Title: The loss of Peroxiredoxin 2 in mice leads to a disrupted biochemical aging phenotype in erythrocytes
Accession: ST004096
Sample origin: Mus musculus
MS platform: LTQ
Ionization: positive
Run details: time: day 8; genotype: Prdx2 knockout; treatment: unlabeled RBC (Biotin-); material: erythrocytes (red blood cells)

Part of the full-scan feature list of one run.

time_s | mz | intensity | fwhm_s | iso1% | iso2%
317 | 751.7 | 5.1e4 | 3 | - | -
317 | 750.5 | 4.0e4 | 3 | - | -
317 | 749.2 | 3.8e4 | 4 | - | -
317 | 762.2 | 3.7e4 | 2 | 62 | -
317 | 228.2 | 3.5e4 | 7 | - | -
317 | 877.7 | 2.2e4 | 3 | - | -
317 | 819.5 | 2.1e4 | 7 | - | -
317 | 668.4 | 2.0e4 | 4 | - | -
317 | 880.0 | 2.0e4 | 2 | - | -
317 | 663.5 | 1.8e4 | 5 | - | -
317 | 158.2 | 1.4e4 | 7 | - | -
317 | 856.2 | 9.3e4 | 4 | - | -
317 | 438.1 | 8.8e4 | 5 | - | -
317 | 244.1 | 6.1e4 | 5 | - | -
317 | 712.7 | 5.4e4 | 3 | - | -
317 | 227.2 | 5.3e4 | 6 | - | -
317 | 289.2 | 5.0e4 | 3 | - | -
317 | 372.3 | 4.8e4 | 9 | - | -
317 | 744.1 | 3.4e4 | 6 | - | -
317 | 282.2 | 3.1e4 | 9 | - | -
317 | 592.8 | 2.5e4 | 4 | - | -
317 | 875.6 | 2.4e4 | 4 | - | -
317 | 548.3 | 2.4e4 | 9 | - | -
317 | 661.5 | 2.2e4 | 4 | - | -
317 | 575.6 | 2.1e4 | 3 | - | -
317 | 600.5 | 1.9e4 | 7 | - | -
317 | 694.5 | 1.9e4 | 8 | - | -
317 | 194.1 | 1.3e4 | 3 | - | -
318 | 856.7 | 7.4e4 | 5 | - | -
318 | 829.4 | 6.2e4 | 7 | 77 | -
318 | 802.8 | 5.3e4 | 2 | - | -
318 | 825.6 | 4.9e4 | 2 | - | -
318 | 294.2 | 3.7e4 | 4 | - | -
318 | 553.4 | 3.2e4 | 3 | 57 | -
318 | 849.6 | 2.8e4 | 4 | - | -
318 | 601.7 | 2.6e4 | 6 | - | -
318 | 715.1 | 2.5e4 | 4 | - | -
318 | 519.1 | 2.4e4 | 3 | - | -
318 | 526.0 | 2.3e4 | 8 | - | -
318 | 457.2 | 2.1e4 | 6 | - | -
318 | 739.5 | 2.1e4 | 6 | - | -
318 | 588.6 | 1.9e4 | 5 | - | -
318 | 870.3 | 1.8e4 | 4 | - | -
318 | 433.4 | 8.8e4 | 7 | - | -
318 | 722.8 | 7.7e4 | 2 | 73 | -
318 | 412.1 | 7.6e4 | 8 | - | -
318 | 718.2 | 6.8e4 | 3 | - | -
318 | 713.8 | 5.3e4 | 2 | - | -
318 | 451.2 | 4.6e4 | 4 | - | -
318 | 296.2 | 4.3e4 | 4 | - | -
318 | 802.3 | 4.2e4 | 2 | - | -
318 | 790.0 | 3.0e4 | 4 | - | -
318 | 688.3 | 3.0e4 | 8 | - | -
318 | 374.1 | 2.8e4 | 8 | - | -
318 | 602.5 | 2.6e4 | 3 | - | -
318 | 532.3 | 2.2e4 | 9 | - | -
318 | 734.1 | 2.2e4 | 5 | - | -
318 | 880.9 | 1.5e4 | 3 | - | -
318 | 852.1 | 8.3e4 | 3 | - | -
318 | 450.0 | 8.3e4 | 4 | - | -
318 | 458.1 | 8.1e4 | 2 | - | -
318 | 728.8 | 8.0e4 | 3 | - | -
318 | 432.4 | 5.2e4 | 7 | - | -
318 | 256.2 | 4.1e4 | 9 | - | -
318 | 721.6 | 3.4e4 | 11 | - | -
318 | 212.2 | 2.9e4 | 9 | - | -
318 | 842.6 | 2.7e4 | 4 | - | -
318 | 497.4 | 2.4e4 | 4 | - | -
318 | 232.1 | 2.3e4 | 11 | - | -
318 | 665.9 | 2.2e4 | 3 | - | -
318 | 551.2 | 1.9e4 | 5 | - | -
318 | 696.0 | 1.9e4 | 4 | - | -
318 | 765.2 | 1.5e4 | 3 | - | -
319 | 574.3 | 6.6e4 | 2 | - | -
319 | 449.4 | 5.1e4 | 4 | - | -
319 | 630.5 | 3.4e4 | 4 | - | -
319 | 629.5 | 3.4e4 | 4 | - | -
319 | 876.4 | 2.3e4 | 10 | - | -
319 | 669.2 | 2.3e4 | 5 | - | -
319 | 704.5 | 2.2e4 | 3 | - | -
319 | 467.5 | 2.1e4 | 4 | - | -
319 | 672.4 | 1.8e4 | 6 | - | -
319 | 498.3 | 1.4e4 | 5 | - | -
319 | 291.2 | 5.4e4 | 6 | - | -
319 | 838.4 | 5.3e4 | 4 | - | -
319 | 610.2 | 4.8e4 | 13 | - | -
319 | 850.7 | 4.1e4 | 2 | - | -
319 | 507.3 | 2.7e4 | 4 | - | -
319 | 730.9 | 2.4e4 | 2 | - | -
319 | 809.1 | 2.3e4 | 2 | - | -
319 | 779.6 | 2.2e4 | 4 | - | -
319 | 676.6 | 2.0e4 | 5 | - | -
319 | 778.5 | 1.8e4 | 8 | - | -
319 | 744.6 | 1.7e4 | 3 | - | -
319 | 549.3 | 1.6e4 | 4 | - | -
319 | 250.2 | 1.6e4 | 9 | - | -
319 | 580.5 | 1.5e4 | 5 | - | -
320 | 805.2 | 8.9e4 | 2 | - | -
320 | 414.2 | 5.5e4 | 3 | - | -
320 | 196.1 | 5.4e4 | 16 | - | -
320 | 378.2 | 4.0e4 | 5 | - | -
320 | 832.4 | 4.0e4 | 8 | - | -
320 | 759.4 | 3.2e4 | 4 | - | -
320 | 740.8 | 2.7e4 | 4 | - | -
320 | 641.6 | 2.7e4 | 4 | - | -
320 | 673.4 | 2.4e4 | 4 | - | -
320 | 714.4 | 2.3e4 | 6 | - | -
320 | 703.4 | 2.3e4 | 7 | - | -
320 | 878.2 | 2.0e4 | 4 | - | -
320 | 286.1 | 5.6e4 | 6 | - | -
320 | 818.3 | 4.2e4 | 3 | 56 | -
320 | 727.8 | 4.0e4 | 4 | - | -
320 | 298.2 | 2.8e4 | 19 | - | -
320 | 771.7 | 2.8e4 | 9 | - | -
320 | 772.6 | 2.7e4 | 9 | - | -
320 | 766.4 | 2.4e4 | 4 | - | -
320 | 518.2 | 2.4e4 | 3 | - | -
320 | 848.5 | 2.1e4 | 7 | - | -
320 | 734.8 | 1.9e4 | 8 | - | -
320 | 741.5 | 1.8e4 | 5 | - | -
320 | 764.8 | 1.7e4 | 4 | - | -
320 | 666.7 | 1.2e4 | 4 | - | -
321 | 381.3 | 8.6e4 | 6 | - | -
321 | 292.1 | 8.2e4 | 3 | - | -
321 | 375.4 | 7.7e4 | 2 | - | -
321 | 756.4 | 7.5e4 | 2 | - | -
321 | 522.6 | 3.7e4 | 4 | - | -
321 | 528.0 | 3.6e4 | 3 | - | -
321 | 798.7 | 3.6e4 | 2 | - | -
321 | 758.6 | 2.9e4 | 3 | - | -
321 | 801.0 | 2.9e4 | 5 | - | -
321 | 505.3 | 2.9e4 | 4 | - | -
321 | 818.6 | 2.9e4 | 7 | 82 | -
321 | 793.5 | 2.5e4 | 6 | - | -
321 | 371.1 | 2.5e4 | 4 | - | -
321 | 160.4 | 2.3e4 | 4 | - | -
321 | 644.3 | 1.9e4 | 2 | - | -
321 | 410.3 | 8.4e4 | 4 | - | -
321 | 804.8 | 8.4e4 | 3 | - | -
321 | 809.8 | 4.1e4 | 4 | - | -
321 | 827.8 | 3.8e4 | 2 | - | -
321 | 293.2 | 3.3e4 | 13 | - | -
321 | 523.8 | 2.4e4 | 3 | - | -
321 | 777.4 | 2.3e4 | 5 | - | -
321 | 577.4 | 2.2e4 | 8 | - | -
321 | 742.2 | 2.1e4 | 11 | - | -
321 | 791.3 | 2.0e4 | 4 | - | -
321 | 886.5 | 1.8e4 | 4 | - | -
321 | 222.2 | 1.7e4 | 4 | - | -
321 | 903.4 | 1.4e4 | 3 | - | -
321 | 877.4 | 1.3e4 | 4 | - | -
321 | 383.2 | 7.9e4 | 4 | - | -
321 | 337.5 | 4.8e4 | 4 | - | -
321 | 797.6 | 4.0e4 | 7 | - | -
321 | 511.2 | 3.2e4 | 5 | - | -
321 | 350.2 | 3.0e4 | 4 | - | -
321 | 659.6 | 2.7e4 | 2 | - | -
321 | 792.4 | 2.5e4 | 7 | - | -
321 | 254.2 | 2.2e4 | 13 | - | -
321 | 615.9 | 2.1e4 | 6 | - | -
321 | 717.4 | 2.0e4 | 3 | - | -
321 | 807.4 | 1.9e4 | 4 | - | -
322 | 300.1 | 7.6e4 | 7 | - | -
322 | 772.4 | 2.9e4 | 9 | - | -
322 | 780.5 | 2.3e4 | 4 | - | -
322 | 850.3 | 1.9e4 | 5 | - | -
322 | 143.2 | 1.5e4 | 9 | - | -
322 | 385.4 | 8.4e4 | 2 | - | -
322 | 379.3 | 5.5e4 | 3 | - | -
322 | 785.4 | 5.4e4 | 3 | - | -
322 | 794.5 | 5.1e4 | 8 | 76 | -
322 | 786.4 | 4.7e4 | 2 | 72 | -
322 | 462.9 | 4.3e4 | 3 | - | -
322 | 464.1 | 3.9e4 | 6 | - | -
322 | 241.2 | 3.1e4 | 13 | - | -
322 | 487.3 | 2.4e4 | 5 | - | -
322 | 679.7 | 2.0e4 | 4 | - | -
322 | 700.9 | 1.8e4 | 4 | - | -
322 | 271.2 | 7.9e4 | 2 | - | -
322 | 458.1 | 7.8e4 | 2 | - | -
322 | 382.2 | 7.4e4 | 6 | - | -
322 | 343.4 | 7.3e4 | 3 | - | -
322 | 500.1 | 6.0e4 | 2 | 35 | -
322 | 309.3 | 5.9e4 | 2 | - | -
322 | 386.2 | 5.9e4 | 3 | - | -
322 | 316.1 | 5.2e4 | 7 | - | -
322 | 774.5 | 5.1e4 | 12 | - | -
322 | 287.2 | 4.7e4 | 3 | - | -
322 | 689.1 | 3.8e4 | 3 | - | -
322 | 857.9 | 3.5e4 | 4 | - | -
322 | 638.2 | 2.8e4 | 5 | - | -
322 | 502.3 | 2.0e4 | 6 | - | -
322 | 158.2 | 1.9e4 | 3 | - | -
322 | 730.9 | 1.4e4 | 5 | - | -
323 | 519.5 | 7.8e4 | 4 | - | -
323 | 398.1 | 6.7e4 | 3 | - | -
323 | 499.4 | 2.8e4 | 6 | - | -
323 | 881.5 | 2.7e4 | 2 | - | -
323 | 576.5 | 2.3e4 | 2 | - | -
323 | 861.5 | 1.8e4 | 2 | - | -
323 | 508.1 | 1.4e4 | 3 | - | -
323 | 805.3 | 7.7e4 | 4 | - | -
323 | 805.8 | 6.4e4 | 4 | - | -
323 | 826.2 | 6.3e4 | 2 | 39 | -
323 | 804.4 | 5.6e4 | 3 | - | -
323 | 810.3 | 5.4e4 | 3 | - | -
323 | 825.0 | 5.1e4 | 4 | - | -
323 | 821.5 | 5.1e4 | 2 | - | -
323 | 801.0 | 3.3e4 | 3 | - | -
323 | 841.5 | 2.6e4 | 6 | - | -
323 | 638.8 | 2.5e4 | 4 | - | -
323 | 471.3 | 2.4e4 | 4 | - | -
323 | 778.1 | 2.4e4 | 5 | - | -
323 | 524.3 | 2.3e4 | 3 | - | -
324 | 264.1 | 5.3e4 | 2 | - | -
324 | 717.8 | 5.3e4 | 2 | - | -
324 | 469.4 | 3.9e4 | 4 | - | -
324 | 436.3 | 3.7e4 | 4 | - | -
324 | 437.3 | 3.2e4 | 5 | - | -
324 | 846.0 | 2.9e4 | 4 | - | -
324 | 625.6 | 2.2e4 | 4 | - | -
324 | 460.1 | 2.1e4 | 6 | - | -
324 | 664.1 | 1.9e4 | 7 | - | -
324 | 755.5 | 1.7e4 | 4 | - | -
324 | 769.5 | 1.7e4 | 8 | - | -
324 | 348.1 | 9.2e4 | 2 | - | -
324 | 351.4 | 5.7e4 | 3 | - | -
324 | 357.3 | 5.6e4 | 5 | - | -
324 | 236.2 | 3.7e4 | 3 | - | -
324 | 742.5 | 3.2e4 | 6 | - | -
324 | 782.6 | 3.2e4 | 7 | - | -
324 | 843.8 | 2.8e4 | 4 | - | -
324 | 746.9 | 2.1e4 | 2 | - | -
324 | 867.3 | 1.8e4 | 4 | - | -
325 | 478.5 | 6.8e4 | 2 | - | -
325 | 806.5 | 3.4e4 | 4 | - | -
325 | 468.4 | 2.3e4 | 10 | - | -
325 | 698.5 | 1.7e4 | 2 | - | -
325 | 736.5 | 1.5e4 | 4 | - | -
325 | 488.2 | 5.5e4 | 3 | - | -
325 | 452.1 | 4.0e4 | 6 | - | -
325 | 533.5 | 3.8e4 | 11 | - | -
325 | 850.7 | 2.7e4 | 3 | - | -
325 | 155.1 | 2.7e4 | 11 | - | -
325 | 744.5 | 2.7e4 | 4 | - | -
325 | 481.2 | 2.5e4 | 6 | - | -
325 | 493.4 | 2.5e4 | 4 | - | -
325 | 786.2 | 2.2e4 | 3 | - | -
325 | 562.3 | 2.2e4 | 2 | - | -
325 | 534.3 | 5.1e4 | 2 | 33 | -
325 | 449.4 | 4.4e4 | 4 | - | -
325 | 823.1 | 3.9e4 | 4 | - | -
325 | 869.8 | 3.1e4 | 4 | - | -
325 | 539.4 | 2.3e4 | 3 | - | -
326 | 568.3 | 6.7e4 | 3 | - | -
326 | 263.2 | 4.8e4 | 2 | - | -
326 | 872.1 | 3.7e4 | 3 | - | -
326 | 740.1 | 3.1e4 | 4 | - | -
326 | 783.4 | 2.0e4 | 4 | - | -
326 | 575.5 | 1.4e4 | 3 | - | -
326 | 566.3 | 9.3e4 | 1 | 39 | -
326 | 285.2 | 4.0e4 | 3 | - | -
326 | 443.4 | 3.2e4 | 13 | - | -
326 | 872.7 | 2.7e4 | 3 | - | -
326 | 612.2 | 2.4e4 | 4 | - | -
326 | 652.1 | 1.2e4 | 3 | - | -
326 | 450.2 | 9.3e4 | 2 | - | -
326 | 444.1 | 8.9e4 | 2 | - | -
326 | 438.3 | 5.8e4 | 3 | - | -
326 | 775.7 | 5.0e4 | 3 | - | -
326 | 460.3 | 4.5e4 | 3 | - | -
326 | 461.3 | 4.2e4 | 3 | - | -
326 | 494.3 | 3.5e4 | 4 | - | -
326 | 512.2 | 3.0e4 | 4 | - | -
326 | 884.5 | 2.4e4 | 5 | - | -
326 | 626.4 | 1.9e4 | 6 | - | -
326 | 855.5 | 1.8e4 | 2 | - | -
327 | 456.2 | 7.7e4 | 3 | - | -
327 | 495.3 | 2.6e4 | 8 | - | -
327 | 770.6 | 2.5e4 | 3 | - | -
327 | 859.6 | 2.5e4 | 3 | - | -
327 | 536.2 | 2.3e4 | 3 | - | -
327 | 222.2 | 1.5e4 | 3 | - | -
327 | 624.2 | 1.5e4 | 4 | - | -
327 | 810.5 | 9.3e4 | 4 | - | -
327 | 637.3 | 7.4e4 | 8 | - | -
327 | 549.3 | 7.0e4 | 3 | - | -
327 | 365.2 | 5.7e4 | 5 | - | -
327 | 479.3 | 4.7e4 | 5 | - | -
327 | 511.3 | 4.1e4 | 2 | - | -
327 | 286.5 | 3.8e4 | 3 | - | -
327 | 148.1 | 2.0e4 | 21 | - | -
327 | 660.5 | 1.9e4 | 2 | - | -
327 | 750.4 | 1.3e4 | 3 | - | -
327 | 623.3 | 1.3e4 | 2 | - | -
328 | 400.1 | 8.3e4 | 2 | - | -
328 | 639.4 | 7.7e4 | 2 | 39 | -
328 | 766.5 | 6.7e4 | 2 | 76 | -
328 | 683.5 | 6.7e4 | 2 | - | -
328 | 379.2 | 5.9e4 | 3 | - | -
328 | 727.4 | 4.8e4 | 3 | 53 | -
328 | 596.4 | 4.3e4 | 4 | - | -
328 | 408.3 | 4.0e4 | 12 | - | -
328 | 771.5 | 3.9e4 | 3 | - | -
328 | 220.1 | 1.4e4 | 3 | - | -
328 | 719.5 | 1.3e4 | 3 | - | -
328 | 595.4 | 6.4e4 | 2 | - | -
328 | 499.3 | 6.2e4 | 2 | - | -
328 | 317.3 | 6.1e4 | 6 | - | -
328 | 550.3 | 4.8e4 | 2 | - | -
328 | 283.2 | 4.6e4 | 2 | - | -
328 | 553.4 | 4.3e4 | 2 | - | -
328 | 423.3 | 4.2e4 | 10 | - | -
328 | 378.2 | 3.3e4 | 5 | - | -
328 | 809.4 | 3.2e4 | 2 | - | -
328 | 800.9 | 2.7e4 | 1 | - | -
328 | 902.3 | 2.6e4 | 7 | - | -
328 | 537.3 | 2.5e4 | 12 | - | -
328 | 699.3 | 2.4e4 | 6 | - | -
328 | 759.8 | 2.2e4 | 3 | - | -
328 | 726.5 | 2.0e4 | 3 | - | -
328 | 666.3 | 1.7e4 | 6 | - | -
328 | 709.4 | 1.7e4 | 4 | - | -
328 | 711.5 | 1.6e4 | 3 | - | -
328 | 424.2 | 6.4e4 | 5 | - | -
328 | 511.8 | 5.6e4 | 2 | - | -
328 | 326.2 | 3.9e4 | 4 | - | -
328 | 782.2 | 2.6e4 | 2 | - | -
328 | 675.2 | 1.9e4 | 3 | - | -
329 | 375.3 | 9.1e4 | 2 | - | -
329 | 831.6 | 8.9e4 | 1 | - | -
329 | 826.6 | 7.8e4 | 1 | - | -
329 | 752.3 | 6.6e4 | 9 | 75 | -
329 | 823.7 | 6.6e4 | 3 | - | -
329 | 850.5 | 6.2e4 | 2 | 74 | -
329 | 822.6 | 6.0e4 | 5 | - | -
329 | 628.3 | 5.7e4 | 3 | - | -
329 | 839.7 | 4.9e4 | 3 | - | -
329 | 409.1 | 4.8e4 | 3 | - | -
329 | 717.3 | 4.0e4 | 2 | - | -
329 | 820.4 | 3.6e4 | 3 | - | -
329 | 718.5 | 3.0e4 | 3 | - | -
329 | 618.5 | 2.8e4 | 2 | - | -
329 | 848.6 | 2.6e4 | 3 | - | -
329 | 785.5 | 2.6e4 | 7 | - | -
329 | 736.3 | 2.4e4 | 3 | - | -
329 | 713.4 | 2.3e4 | 4 | - | -
329 | 163.9 | 2.0e4 | 3 | - | -
329 | 877.5 | 1.9e4 | 2 | - | -
329 | 914.9 | 1.6e4 | 3 | - | -
329 | 540.3 | 1.5e4 | 4 | - | -
329 | 541.4 | 1.5e4 | 6 | - | -
329 | 469.5 | 8.5e4 | 2 | - | -
329 | 805.4 | 5.9e4 | 2 | - | -
329 | 630.0 | 5.2e4 | 3 | - | -
329 | 821.8 | 4.4e4 | 3 | - | -
329 | 364.1 | 4.2e4 | 2 | - | -
329 | 310.2 | 3.7e4 | 5 | - | -
329 | 716.3 | 3.1e4 | 4 | - | -
329 | 718.9 | 3.0e4 | 3 | - | -
329 | 710.5 | 3.0e4 | 8 | - | -
329 | 737.1 | 3.0e4 | 5 | - | -
329 | 513.5 | 3.0e4 | 6 | - | -
329 | 757.4 | 2.8e4 | 5 | - | -
329 | 787.7 | 1.9e4 | 11 | - | -
329 | 682.5 | 1.4e4 | 3 | - | -
329 | 252.2 | 1.3e4 | 5 | - | -
329 | 789.4 | 1.2e4 | 5 | - | -
329 | 578.5 | 5.9e4 | 2 | 49 | -
329 | 641.4 | 3.1e4 | 5 | - | -
329 | 570.4 | 2.6e4 | 7 | - | -
329 | 808.4 | 2.3e4 | 9 | - | -
329 | 869.3 | 2.3e4 | 3 | - | -
329 | 574.3 | 2.2e4 | 5 | - | -
329 | 741.4 | 2.1e4 | 5 | - | -
329 | 674.2 | 1.4e4 | 2 | - | -
330 | 500.2 | 9.2e4 | 2 | - | -
330 | 321.2 | 4.5e4 | 7 | - | -
330 | 160.3 | 3.0e4 | 2 | - | -
330 | 527.4 | 2.7e4 | 3 | - | -
330 | 513.0 | 2.4e4 | 8 | - | -
330 | 219.2 | 1.8e4 | 5 | - | -
330 | 235.1 | 1.5e4 | 4 | - | -
330 | 302.1 | 8.4e4 | 2 | - | -
330 | 303.2 | 8.1e4 | 2 | - | -
330 | 320.2 | 6.6e4 | 5 | - | -
330 | 609.6 | 4.8e4 | 2 | - | -
330 | 864.4 | 2.9e4 | 6 | - | -
330 | 653.6 | 2.8e4 | 2 | - | -
330 | 656.2 | 2.7e4 | 2 | - | -
330 | 612.6 | 2.3e4 | 4 | - | -
331 | 607.5 | 4.9e4 | 2 | - | -
331 | 516.3 | 4.4e4 | 3 | - | -
331 | 842.5 | 4.0e4 | 4 | - | -
331 | 560.3 | 3.4e4 | 4 | - | -
331 | 608.4 | 3.2e4 | 2 | - | -
331 | 692.4 | 1.9e4 | 3 | - | -
331 | 613.3 | 1.7e4 | 5 | - | -
331 | 708.5 | 1.5e4 | 3 | - | -
331 | 472.2 | 8.4e4 | 3 | 44 | -
